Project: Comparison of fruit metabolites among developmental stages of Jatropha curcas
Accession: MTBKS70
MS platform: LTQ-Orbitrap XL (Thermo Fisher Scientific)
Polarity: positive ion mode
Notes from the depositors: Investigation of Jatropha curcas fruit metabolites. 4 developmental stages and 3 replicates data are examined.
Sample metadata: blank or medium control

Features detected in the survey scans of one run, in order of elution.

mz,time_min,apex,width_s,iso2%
322.568,19.96,2.6e4,10,-
579.270,19.96,1.8e4,58,-
536.327,19.99,5.4e4,11,-
283.024,19.99,3.4e4,148,-
314.217,19.99,3.0e4,8,-
311.182,19.99,1.7e4,117,-
188.724,19.99,1.7e4,42,-
334.222,20.02,5.4e4,25,-
390.139,20.02,3.6e4,25,-
174.042,20.02,2.5e4,85,-
208.136,20.02,2.1e4,119,-
352.339,20.02,2.0e4,63,-
184.112,20.02,1.7e4,33,-
440.153,20.05,2.8e4,66,-
118.068,20.05,2.1e4,104,-
377.159,20.09,3.8e4,10,-
539.212,20.09,2.1e4,10,-
200.136,20.09,1.8e4,67,-
235.191,20.09,1.7e4,48,-
151.042,20.12,2.2e4,17,-
187.096,20.12,1.8e4,183,-
556.202,20.15,7.1e4,10,-
231.104,20.15,5.0e4,77,-
278.045,20.15,4.2e4,140,-
325.092,20.15,3.0e4,12,-
266.142,20.15,3.0e4,69,-
535.144,20.18,5.1e4,36,-
235.176,20.24,6.4e4,21,-
235.187,20.24,5.5e4,17,-
504.337,20.24,4.2e4,12,-
497.235,20.24,2.6e4,8,-
810.387,20.24,1.8e4,15,-
192.105,20.31,1.8e4,46,-
339.213,20.34,2.0e4,36,-
611.160,20.37,2.4e4,46,-
272.185,20.37,2.2e4,71,-
577.868,20.37,1.8e4,17,-
271.227,20.37,1.7e4,152,-
299.258,20.37,1.7e4,264,-
570.324,20.37,1.6e4,34,-
325.091,20.41,2.1e4,8,-
198.922,20.41,1.7e4,61,-
123.117,20.41,1.7e4,119,-
556.238,20.44,6.5e4,10,-
556.202,20.44,5.8e4,10,-
233.120,20.44,4.6e4,67,-
352.160,20.44,3.5e4,34,-
248.193,20.44,2.9e4,8,-
304.212,20.44,2.1e4,42,-
123.518,20.44,1.9e4,44,-
115.075,20.44,1.7e4,293,-
339.108,20.47,4.1e4,19,-
580.354,20.47,2.9e4,17,-
288.180,20.47,1.9e4,200,-
295.226,20.50,1.8e4,61,-
213.167,20.53,2.0e4,21,-
244.227,20.53,2.0e4,146,-
268.157,20.53,2.0e4,38,-
471.089,20.56,4.9e4,8,-
227.128,20.56,2.8e4,248,-
282.251,20.56,1.6e4,111,-
358.243,20.59,2.4e4,9,-
553.929,20.63,1.8e4,21,-
328.233,20.66,2.3e4,15,-
235.176,20.69,4.4e4,21,-
331.154,20.69,3.1e4,10,-
213.112,20.69,2.7e4,100,-
215.127,20.69,1.7e4,54,-
369.118,20.72,2.1e4,21,-
273.151,20.79,2.1e4,90,-
503.306,20.82,7.0e4,10,-
553.261,20.82,3.8e4,53,-
372.223,20.82,3.3e4,17,-
541.262,20.82,2.6e4,8,-
546.612,20.82,2.3e4,25,-
190.071,20.85,4.8e4,80,-
297.076,20.85,2.4e4,140,-
358.061,20.85,1.8e4,88,-
340.105,20.85,1.6e4,78,-
235.190,20.88,1.7e4,67,-
235.175,20.91,5.3e4,67,-
535.144,20.91,4.8e4,7,-
577.711,20.91,1.7e4,19,-
198.926,20.94,1.8e4,75,-
381.116,20.94,1.7e4,73,-
147.138,20.98,3.7e4,8,-
205.143,20.98,2.4e4,181,-
607.144,21.01,3.6e4,40,-
252.046,21.04,4.5e4,96,-
565.155,21.07,6.4e4,17,-
542.259,21.07,5.1e4,10,-
375.143,21.07,3.8e4,8,-
1080.552,21.07,1.8e4,15,-
118.068,21.07,1.8e4,57,-
198.923,21.07,1.7e4,12,-
297.166,21.07,1.6e4,61,-
480.222,21.10,6.6e4,12,-
401.159,21.10,5.3e4,10,-
533.201,21.10,2.2e4,8,-
188.732,21.10,1.9e4,196,-
